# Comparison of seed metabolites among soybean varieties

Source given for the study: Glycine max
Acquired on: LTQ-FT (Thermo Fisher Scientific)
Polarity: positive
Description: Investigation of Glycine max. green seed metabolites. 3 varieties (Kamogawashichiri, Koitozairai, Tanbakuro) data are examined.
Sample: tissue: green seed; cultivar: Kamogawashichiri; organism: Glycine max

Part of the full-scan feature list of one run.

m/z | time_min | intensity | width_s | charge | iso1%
980.878 | 36.19 | 2.3e3 | 25 | - | -
235.184 | 36.19 | 2.0e3 | 27 | - | -
966.621 | 36.19 | 2.0e3 | 68 | - | -
778.539 | 36.19 | 2.0e3 | 81 | - | -
810.395 | 36.19 | 1.7e3 | 28 | - | -
1102.621 | 36.19 | 1.4e3 | 13 | - | -
980.342 | 36.19 | 1.3e3 | 35 | 2 | 131
907.505 | 36.23 | 2.7e3 | 13 | - | -
784.578 | 36.23 | 2.6e3 | 76 | - | -
378.016 | 36.23 | 2.3e3 | 23 | - | -
784.933 | 36.23 | 2.2e3 | 25 | - | -
980.625 | 36.23 | 2.0e3 | 23 | - | -
376.018 | 36.23 | 1.9e3 | 26 | - | -
773.575 | 36.23 | 1.6e3 | 49 | - | -
1102.579 | 36.23 | 1.5e3 | 38 | - | -
785.092 | 36.23 | 1.2e3 | 23 | - | -
980.591 | 36.23 | 9.5e2 | 32 | - | -
1119.790 | 36.23 | 9.4e2 | 12 | - | -
1307.251 | 36.28 | 1.6e3 | 64 | - | -
727.511 | 36.28 | 1.6e3 | 38 | - | -
773.689 | 36.28 | 1.1e3 | 31 | - | -
739.435 | 36.28 | 1.1e3 | 23 | - | -
772.993 | 36.28 | 1.1e3 | 27 | - | -
609.255 | 36.32 | 3.5e3 | 672 | - | -
774.149 | 36.32 | 3.0e3 | 52 | - | -
834.523 | 36.32 | 2.1e3 | 13 | - | -
1104.705 | 36.32 | 1.4e3 | 18 | - | -
1140.704 | 36.32 | 1.3e3 | 33 | - | -
1118.551 | 36.32 | 9.4e2 | 25 | - | -
773.128 | 36.36 | 1.8e3 | 26 | - | -
966.373 | 36.36 | 1.4e3 | 43 | - | -
784.816 | 36.36 | 8.7e2 | 23 | - | -
810.872 | 36.40 | 1.8e3 | 64 | - | -
526.315 | 36.40 | 1.2e3 | 18 | - | -
1288.245 | 36.40 | 1.1e3 | 36 | - | -
1118.862 | 36.40 | 1.1e3 | 43 | - | -
966.052 | 36.40 | 1.0e3 | 15 | - | -
941.512 | 36.44 | 3.2e3 | 8 | - | -
1123.508 | 36.44 | 9.4e2 | 28 | - | -
967.125 | 36.44 | 8.8e2 | 10 | - | -
378.041 | 36.49 | 2.4e3 | 40 | - | -
773.468 | 36.49 | 1.3e3 | 33 | - | -
810.349 | 36.49 | 1.3e3 | 54 | - | -
559.353 | 36.49 | 7.7e2 | 18 | - | -
784.934 | 36.53 | 2.3e3 | 39 | - | -
785.114 | 36.53 | 1.7e3 | 21 | - | -
714.455 | 36.53 | 1.0e3 | 21 | - | -
1133.708 | 36.53 | 8.3e2 | 28 | - | -
378.015 | 36.57 | 2.2e3 | 10 | - | -
541.281 | 36.57 | 1.8e3 | 49 | - | -
1146.757 | 36.57 | 1.5e3 | 46 | - | -
117.589 | 36.57 | 9.6e2 | 26 | - | -
784.875 | 36.57 | 9.1e2 | 21 | - | -
811.373 | 36.57 | 8.3e2 | 28 | - | -
811.419 | 36.62 | 6.2e3 | 146 | - | -
784.912 | 36.62 | 2.6e3 | 26 | - | -
1123.709 | 36.62 | 2.3e3 | 28 | - | -
721.481 | 36.62 | 1.4e3 | 18 | - | -
1102.646 | 36.62 | 9.8e2 | 18 | - | -
784.734 | 36.66 | 2.1e3 | 51 | - | -
610.260 | 36.66 | 1.3e3 | 51 | - | -
785.016 | 36.66 | 1.1e3 | 23 | - | -
773.066 | 36.66 | 1.1e3 | 49 | - | -
810.827 | 36.66 | 9.9e2 | 59 | - | -
773.526 | 36.66 | 8.4e2 | 31 | - | -
236.184 | 36.70 | 3.1e3 | 21 | - | -
762.530 | 36.70 | 2.1e3 | 58 | - | -
1101.532 | 36.70 | 1.9e3 | 74 | - | -
626.279 | 36.70 | 1.4e3 | 49 | - | -
599.385 | 36.70 | 8.5e2 | 18 | - | -
785.134 | 36.75 | 1.6e3 | 26 | - | -
810.388 | 36.75 | 1.3e3 | 21 | - | -
599.409 | 36.79 | 3.8e3 | 26 | - | -
773.088 | 36.79 | 9.8e2 | 23 | - | -
1494.552 | 36.83 | 1.5e3 | 28 | - | -
745.524 | 36.83 | 1.1e3 | 28 | - | -
1123.584 | 36.83 | 1.0e3 | 21 | - | -
817.513 | 36.87 | 1.6e3 | 31 | - | -
609.242 | 36.87 | 1.4e3 | 90 | - | -
834.521 | 36.87 | 1.2e3 | 23 | - | -
236.180 | 36.87 | 9.8e2 | 31 | - | -
980.878 | 36.87 | 9.4e2 | 16 | - | -
1118.777 | 36.92 | 2.2e3 | 25 | - | -
810.850 | 36.92 | 1.2e3 | 47 | - | -
559.341 | 36.92 | 1.1e3 | 18 | - | -
1103.757 | 36.92 | 8.0e2 | 25 | - | -
738.584 | 36.96 | 8.8e2 | 16 | - | -
378.016 | 37.01 | 2.0e3 | 31 | - | -
376.019 | 37.01 | 2.0e3 | 39 | - | -
469.354 | 37.05 | 3.2e3 | 69 | - | -
773.958 | 37.05 | 2.1e3 | 28 | - | -
1121.732 | 37.05 | 1.6e3 | 29 | - | -
249.206 | 37.05 | 1.5e3 | 93 | - | -
716.514 | 37.05 | 1.5e3 | 70 | - | -
773.490 | 37.05 | 1.3e3 | 16 | - | -
966.367 | 37.05 | 1.3e3 | 32 | - | -
610.268 | 37.05 | 1.1e3 | 25 | - | -
772.899 | 37.05 | 8.3e2 | 13 | - | -
379.039 | 37.09 | 3.0e3 | 58 | - | -
551.352 | 37.09 | 2.1e3 | 108 | - | -
1123.711 | 37.09 | 1.9e3 | 24 | 1 | 90
784.534 | 37.09 | 1.4e3 | 33 | - | -
1139.570 | 37.09 | 9.8e2 | 25 | - | -
785.378 | 37.09 | 8.9e2 | 16 | - | -
785.754 | 37.18 | 1.9e3 | 22 | - | -
378.050 | 37.18 | 1.1e3 | 40 | - | -
1124.510 | 37.18 | 8.8e2 | 20 | - | -
738.602 | 37.18 | 8.6e2 | 24 | - | -
518.344 | 37.21 | 6.7e3 | 17 | 1 | 19
518.353 | 37.21 | 3.1e3 | 19 | - | -
518.362 | 37.21 | 1.6e3 | 9 | - | -
773.191 | 37.21 | 1.3e3 | 39 | - | -
773.775 | 37.21 | 8.4e2 | 39 | - | -
259.160 | 37.25 | 2.4e3 | 12 | - | -
259.158 | 37.25 | 2.0e3 | 12 | - | -
786.601 | 37.25 | 1.6e3 | 37 | - | -
519.336 | 37.25 | 1.6e3 | 24 | - | -
1139.744 | 37.25 | 1.4e3 | 32 | - | -
332.286 | 37.25 | 8.6e2 | 19 | - | -
304.634 | 37.30 | 1.9e3 | 98 | - | -
1102.618 | 37.30 | 1.6e3 | 79 | - | -
1118.644 | 37.30 | 1.6e3 | 63 | - | -
609.229 | 37.30 | 1.4e3 | 172 | - | -
966.974 | 37.30 | 1.1e3 | 27 | - | -
540.618 | 37.33 | 1.2e3 | 30 | - | -
519.300 | 37.33 | 1.0e3 | 19 | - | -
739.532 | 37.41 | 2.8e3 | 42 | - | -
707.464 | 37.41 | 1.6e3 | 37 | - | -
376.311 | 37.41 | 1.5e3 | 22 | - | -
980.479 | 37.41 | 1.4e3 | 28 | - | -
376.053 | 37.41 | 1.1e3 | 36 | - | -
810.391 | 37.45 | 1.3e3 | 54 | 2 | 112
745.483 | 37.45 | 1.3e3 | 84 | - | -
332.280 | 37.49 | 5.2e3 | 28 | 1 | 34
266.232 | 37.49 | 1.7e3 | 30 | - | -
810.873 | 37.53 | 2.1e3 | 42 | - | -
743.488 | 37.53 | 1.7e3 | 18 | - | -
346.295 | 37.53 | 1.4e3 | 19 | - | -
332.272 | 37.53 | 1.3e3 | 18 | - | -
966.471 | 37.53 | 1.0e3 | 34 | - | -
714.457 | 37.53 | 1.0e3 | 43 | - | -
1119.558 | 37.53 | 9.7e2 | 71 | - | -
239.143 | 37.56 | 2.6e3 | 13 | - | -
239.145 | 37.56 | 1.8e3 | 8 | - | -
380.042 | 37.56 | 1.1e3 | 191 | - | -
738.400 | 37.56 | 9.6e2 | 37 | - | -
478.283 | 37.60 | 5.3e3 | 13 | 1 | 35
478.270 | 37.60 | 4.1e3 | 13 | - | -
478.318 | 37.60 | 2.7e3 | 11 | - | -
1215.793 | 37.60 | 2.5e3 | 13 | - | -
377.043 | 37.60 | 1.2e3 | 13 | - | -
980.627 | 37.60 | 8.2e2 | 23 | - | -
811.920 | 37.63 | 2.1e3 | 39 | - | -
1139.614 | 37.63 | 1.6e3 | 145 | 1 | 84
420.332 | 37.63 | 1.6e3 | 30 | - | -
626.279 | 37.63 | 1.1e3 | 22 | - | -
1101.642 | 37.67 | 1.4e3 | 35 | - | -
714.439 | 37.67 | 1.3e3 | 51 | - | -
1124.740 | 37.67 | 1.0e3 | 25 | - | -
609.294 | 37.71 | 3.5e3 | 130 | - | -
378.039 | 37.71 | 2.9e3 | 16 | - | -
541.281 | 37.71 | 2.1e3 | 46 | - | -
1133.790 | 37.71 | 1.1e3 | 33 | - | -
740.475 | 37.71 | 9.4e2 | 42 | - | -
369.746 | 37.71 | 9.1e2 | 22 | - | -
376.019 | 37.75 | 1.9e3 | 42 | - | -
1494.539 | 37.75 | 1.9e3 | 42 | - | -
1139.702 | 37.75 | 1.5e3 | 54 | 1 | 59
1132.705 | 37.75 | 1.5e3 | 59 | 1 | 73
980.912 | 37.75 | 1.4e3 | 17 | - | -
1123.555 | 37.75 | 1.2e3 | 58 | - | -
378.047 | 37.75 | 1.2e3 | 108 | - | -
738.599 | 37.75 | 9.8e2 | 14 | - | -
773.389 | 37.75 | 8.7e2 | 12 | - | -
834.540 | 37.79 | 2.2e3 | 39 | - | -
573.488 | 37.79 | 1.8e3 | 15 | - | -
1123.736 | 37.79 | 1.5e3 | 16 | - | -
773.506 | 37.79 | 1.3e3 | 37 | - | -
785.177 | 37.79 | 1.1e3 | 25 | - | -
1139.573 | 37.79 | 1.0e3 | 69 | - | -
818.518 | 37.83 | 1.8e3 | 39 | - | -
369.250 | 37.83 | 1.4e3 | 44 | - | -
380.026 | 37.83 | 9.7e2 | 25 | - | -
773.591 | 37.83 | 9.6e2 | 19 | - | -
236.184 | 37.87 | 2.5e3 | 22 | - | -
378.016 | 37.87 | 2.0e3 | 49 | - | -
1124.709 | 37.87 | 1.9e3 | 15 | - | -
1119.642 | 37.87 | 1.5e3 | 57 | - | -
609.242 | 37.87 | 1.1e3 | 61 | - | -
745.464 | 37.87 | 9.1e2 | 32 | - | -
702.507 | 37.91 | 2.5e3 | 64 | - | -
740.536 | 37.91 | 1.5e3 | 22 | - | -
382.029 | 37.91 | 1.1e3 | 23 | - | -
811.444 | 37.91 | 9.7e2 | 19 | - | -
376.009 | 37.91 | 8.0e2 | 19 | - | -
236.178 | 37.91 | 7.9e2 | 19 | - | -
540.946 | 37.95 | 3.9e3 | 32 | - | -
551.853 | 37.95 | 1.9e3 | 32 | - | -
810.348 | 37.95 | 1.2e3 | 37 | - | -
376.053 | 37.95 | 1.1e3 | 103 | - | -
369.255 | 37.95 | 1.1e3 | 33 | - | -
741.518 | 37.95 | 1.1e3 | 46 | - | -
784.796 | 37.95 | 8.5e2 | 17 | - | -
1102.639 | 37.99 | 1.1e3 | 22 | - | -
609.266 | 38.03 | 2.2e3 | 284 | - | -
518.296 | 38.03 | 1.8e3 | 16 | - | -
518.285 | 38.03 | 1.5e3 | 16 | - | -
1102.790 | 38.03 | 1.4e3 | 135 | - | -
518.335 | 38.07 | 5.6e3 | 16 | - | -
381.036 | 38.07 | 2.5e3 | 67 | - | -
259.160 | 38.07 | 1.9e3 | 14 | - | -
380.038 | 38.07 | 1.7e3 | 91 | - | -
259.158 | 38.07 | 1.7e3 | 14 | - | -
304.637 | 38.07 | 1.4e3 | 97 | - | -
515.304 | 38.14 | 5.3e3 | 11 | - | -
515.350 | 38.14 | 3.6e3 | 11 | - | -
574.359 | 38.14 | 3.6e3 | 11 | - | -
248.654 | 38.14 | 3.2e3 | 13 | - | -
1123.592 | 38.14 | 2.7e3 | 13 | 1 | 78
515.284 | 38.14 | 2.3e3 | 9 | - | -
1068.073 | 38.14 | 2.2e3 | 13 | - | -
266.170 | 38.14 | 2.2e3 | 11 | - | -
266.172 | 38.14 | 1.9e3 | 9 | - | -
1119.779 | 38.14 | 1.9e3 | 178 | - | -
353.261 | 38.14 | 1.5e3 | 15 | - | -
516.298 | 38.14 | 1.5e3 | 9 | - | -
772.959 | 38.14 | 1.3e3 | 20 | - | -
353.274 | 38.14 | 1.3e3 | 9 | - | -
353.253 | 38.14 | 1.2e3 | 11 | - | -
1123.765 | 38.14 | 1.2e3 | 93 | - | -
1030.682 | 38.14 | 1.1e3 | 11 | - | -
1102.580 | 38.14 | 1.1e3 | 68 | - | -
1118.517 | 38.14 | 1.1e3 | 20 | 3 | 106
188.017 | 38.14 | 1.1e3 | 46 | - | -
236.179 | 38.14 | 8.4e2 | 15 | - | -
248.651 | 38.18 | 5.2e3 | 11 | - | -
532.361 | 38.18 | 4.1e3 | 15 | 1 | 46
497.286 | 38.18 | 4.0e3 | 20 | 1 | 41
248.656 | 38.18 | 3.9e3 | 13 | - | -
1046.592 | 38.18 | 2.7e3 | 9 | - | -
497.336 | 38.18 | 2.5e3 | 11 | - | -
257.659 | 38.18 | 2.3e3 | 9 | - | -
1046.703 | 38.18 | 2.3e3 | 9 | - | -
1102.540 | 38.18 | 1.2e3 | 37 | - | -
257.657 | 38.18 | 1.2e3 | 11 | - | -
369.263 | 38.18 | 1.1e3 | 84 | - | -
1029.711 | 38.18 | 1.1e3 | 11 | - | -
1146.755 | 38.21 | 2.2e3 | 42 | - | -
1252.777 | 38.21 | 1.8e3 | 13 | 1 | 118
537.304 | 38.21 | 1.3e3 | 15 | - | -
510.356 | 38.21 | 1.3e3 | 34 | - | -
1252.883 | 38.21 | 1.3e3 | 11 | - | -
784.915 | 38.21 | 1.2e3 | 15 | - | -
497.263 | 38.21 | 1.1e3 | 11 | - | -
1140.699 | 38.21 | 1.1e3 | 18 | - | -
376.019 | 38.25 | 2.2e3 | 37 | - | -
378.050 | 38.25 | 1.0e3 | 37 | - | -
610.233 | 38.25 | 9.5e2 | 15 | - | -
1119.692 | 38.29 | 3.0e3 | 25 | - | -
757.558 | 38.29 | 1.7e3 | 220 | - | -
599.410 | 38.32 | 1.6e3 | 32 | - | -
784.350 | 38.32 | 1.4e3 | 16 | - | -
597.279 | 38.32 | 1.4e3 | 16 | - | -
740.554 | 38.32 | 1.1e3 | 61 | - | -
478.278 | 38.36 | 2.0e3 | 12 | - | -
579.295 | 38.36 | 1.7e3 | 19 | - | -
478.261 | 38.36 | 1.2e3 | 12 | - | -
810.391 | 38.36 | 1.1e3 | 27 | - | -
1140.746 | 38.36 | 9.4e2 | 19 | - | -
597.304 | 38.40 | 6.6e3 | 16 | 1 | 46
614.330 | 38.40 | 4.5e3 | 12 | - | -
966.684 | 38.40 | 3.7e3 | 23 | - | -
833.518 | 38.40 | 3.0e3 | 113 | - | -
966.934 | 38.40 | 2.7e3 | 23 | - | -
1104.708 | 38.40 | 1.1e3 | 124 | - | -
715.475 | 38.40 | 9.9e2 | 30 | - | -
610.268 | 38.40 | 9.3e2 | 31 | - | -
597.330 | 38.40 | 8.4e2 | 9 | - | -
739.550 | 38.44 | 3.4e3 | 144 | - | -
376.048 | 38.44 | 1.6e3 | 99 | - | -
391.286 | 38.44 | 1.6e3 | 34 | - | -
773.948 | 38.44 | 1.5e3 | 26 | - | -
738.418 | 38.44 | 1.3e3 | 86 | - | -
745.465 | 38.44 | 1.2e3 | 134 | - | -
714.540 | 38.44 | 7.8e2 | 21 | - | -
739.532 | 38.48 | 4.1e3 | 162 | - | -
810.941 | 38.48 | 2.0e3 | 31 | - | -
965.933 | 38.48 | 1.9e3 | 19 | - | -
810.896 | 38.48 | 1.5e3 | 23 | - | -
1139.613 | 38.48 | 1.4e3 | 25 | - | -
739.588 | 38.48 | 1.2e3 | 16 | - | -
778.539 | 38.48 | 1.1e3 | 19 | - | -
1119.602 | 38.48 | 8.9e2 | 42 | - | -
714.475 | 38.56 | 1.5e3 | 53 | - | -
810.350 | 38.56 | 8.9e2 | 31 | - | -
1133.709 | 38.56 | 8.7e2 | 19 | - | -
378.016 | 38.60 | 2.1e3 | 58 | - | -
810.962 | 38.60 | 1.6e3 | 59 | - | -
1139.700 | 38.60 | 1.3e3 | 21 | - | -
740.477 | 38.60 | 1.2e3 | 26 | - | -
378.039 | 38.64 | 3.0e3 | 48 | - | -
785.353 | 38.64 | 1.5e3 | 19 | - | -
741.517 | 38.64 | 1.4e3 | 12 | - | -
740.494 | 38.64 | 1.1e3 | 14 | - | -
739.436 | 38.68 | 2.7e3 | 130 | - | -
369.245 | 38.68 | 2.7e3 | 49 | - | -
721.481 | 38.68 | 1.6e3 | 26 | - | -
745.524 | 38.68 | 9.0e2 | 36 | - | -
236.179 | 38.68 | 7.6e2 | 14 | - | -
715.511 | 38.72 | 4.5e3 | 251 | - | -
533.364 | 38.72 | 8.0e2 | 14 | - | -
1118.691 | 38.76 | 4.7e3 | 181 | - | -
559.343 | 38.76 | 1.1e3 | 54 | - | -
609.320 | 38.76 | 9.6e2 | 78 | - | -
1252.823 | 38.80 | 3.7e3 | 12 | 1 | 65
515.333 | 38.80 | 3.1e3 | 12 | - | -
743.437 | 38.80 | 2.6e3 | 14 | - | -
515.340 | 38.80 | 2.4e3 | 10 | - | -
714.526 | 38.80 | 1.4e3 | 33 | - | -
532.329 | 38.80 | 1.4e3 | 12 | - | -
1118.551 | 38.80 | 1.2e3 | 81 | - | -
469.354 | 38.84 | 3.2e3 | 61 | - | -
376.019 | 38.84 | 2.1e3 | 38 | - | -
727.510 | 38.84 | 2.0e3 | 73 | - | -
1119.634 | 38.84 | 1.2e3 | 45 | - | -
369.228 | 38.84 | 8.6e2 | 64 | - | -
609.294 | 38.88 | 3.5e3 | 129 | - | -
761.469 | 38.88 | 1.2e3 | 17 | - | -
715.488 | 38.88 | 1.0e3 | 17 | - | -
1133.799 | 38.88 | 8.4e2 | 28 | - | -
738.545 | 38.91 | 6.1e3 | 200 | - | -
583.326 | 38.91 | 2.0e3 | 31 | - | -
1140.618 | 38.91 | 1.5e3 | 24 | - | -
1121.732 | 38.91 | 1.2e3 | 69 | - | -
810.393 | 38.91 | 1.2e3 | 54 | - | -
738.399 | 38.91 | 1.1e3 | 57 | - | -
391.284 | 38.96 | 1.9e3 | 21 | - | -
739.590 | 38.96 | 9.3e2 | 12 | - | -
610.309 | 38.96 | 9.1e2 | 24 | - | -
740.489 | 38.96 | 8.6e2 | 19 | - | -
740.567 | 38.96 | 8.5e2 | 16 | - | -
703.510 | 38.99 | 1.9e3 | 64 | - | -
618.361 | 38.99 | 9.2e2 | 24 | - | -
1124.739 | 38.99 | 8.3e2 | 24 | - | -
379.031 | 38.99 | 8.1e2 | 62 | - | -
1010.503 | 39.03 | 5.5e3 | 23 | 1 | 49
601.335 | 39.03 | 2.1e3 | 38 | - | -
369.245 | 39.07 | 3.1e3 | 12 | - | -
236.184 | 39.07 | 2.5e3 | 42 | - | -
377.041 | 39.07 | 1.9e3 | 50 | - | -
834.521 | 39.07 | 1.5e3 | 49 | - | -
685.448 | 39.07 | 1.0e3 | 78 | - | -
188.017 | 39.07 | 1.0e3 | 64 | - | -
1119.818 | 39.11 | 1.7e3 | 196 | - | -
1142.658 | 39.11 | 1.4e3 | 80 | - | -
369.752 | 39.11 | 1.4e3 | 57 | - | -
716.514 | 39.11 | 1.3e3 | 33 | - | -
686.450 | 39.11 | 1.1e3 | 24 | - | -
740.439 | 39.11 | 9.3e2 | 61 | - | -
540.612 | 39.15 | 3.5e3 | 108 | 3 | 125
715.531 | 39.15 | 1.1e3 | 21 | - | -
715.496 | 39.15 | 1.1e3 | 24 | - | -
738.658 | 39.15 | 9.5e2 | 43 | - | -
449.266 | 39.19 | 3.5e3 | 38 | - | -
739.474 | 39.19 | 3.5e3 | 152 | 1 | 30
369.747 | 39.19 | 1.3e3 | 134 | - | -
1147.759 | 39.19 | 1.2e3 | 40 | - | -
1120.696 | 39.19 | 1.2e3 | 45 | - | -
369.265 | 39.19 | 1.1e3 | 21 | - | -
810.851 | 39.19 | 1.0e3 | 80 | - | -
610.248 | 39.19 | 9.8e2 | 14 | - | -
610.233 | 39.19 | 7.7e2 | 31 | - | -
738.433 | 39.23 | 4.6e3 | 210 | - | -
378.039 | 39.23 | 2.9e3 | 26 | 1 | 25
450.270 | 39.23 | 1.7e3 | 14 | - | -
249.206 | 39.23 | 1.4e3 | 69 | - | -
466.292 | 39.23 | 1.4e3 | 35 | - | -
449.254 | 39.23 | 9.6e2 | 38 | - | -
714.487 | 39.23 | 8.9e2 | 24 | - | -
405.197 | 39.23 | 7.8e2 | 28 | - | -
378.016 | 39.27 | 1.8e3 | 26 | - | -
1132.829 | 39.27 | 1.1e3 | 78 | - | -
235.177 | 39.31 | 2.3e3 | 66 | - | -
1124.711 | 39.31 | 1.6e3 | 40 | - | -
738.385 | 39.31 | 8.4e2 | 45 | - | -
377.041 | 39.35 | 2.4e3 | 47 | - | -
376.019 | 39.35 | 2.1e3 | 31 | - | -
1135.748 | 39.35 | 1.1e3 | 31 | - | -
405.203 | 39.35 | 9.7e2 | 21 | - | -
1133.709 | 39.39 | 1.4e3 | 71 | - | -
309.998 | 39.39 | 8.6e2 | 17 | - | -
787.605 | 39.43 | 9.8e2 | 19 | - | -
715.554 | 39.43 | 8.4e2 | 24 | - | -
714.541 | 39.43 | 7.7e2 | 17 | - | -
810.873 | 39.46 | 1.6e3 | 155 | - | -
609.229 | 39.46 | 1.3e3 | 163 | - | -
626.279 | 39.46 | 1.1e3 | 33 | - | -
811.920 | 39.50 | 2.2e3 | 161 | - | -
304.641 | 39.50 | 1.7e3 | 140 | - | -
1118.552 | 39.50 | 1.4e3 | 50 | - | -
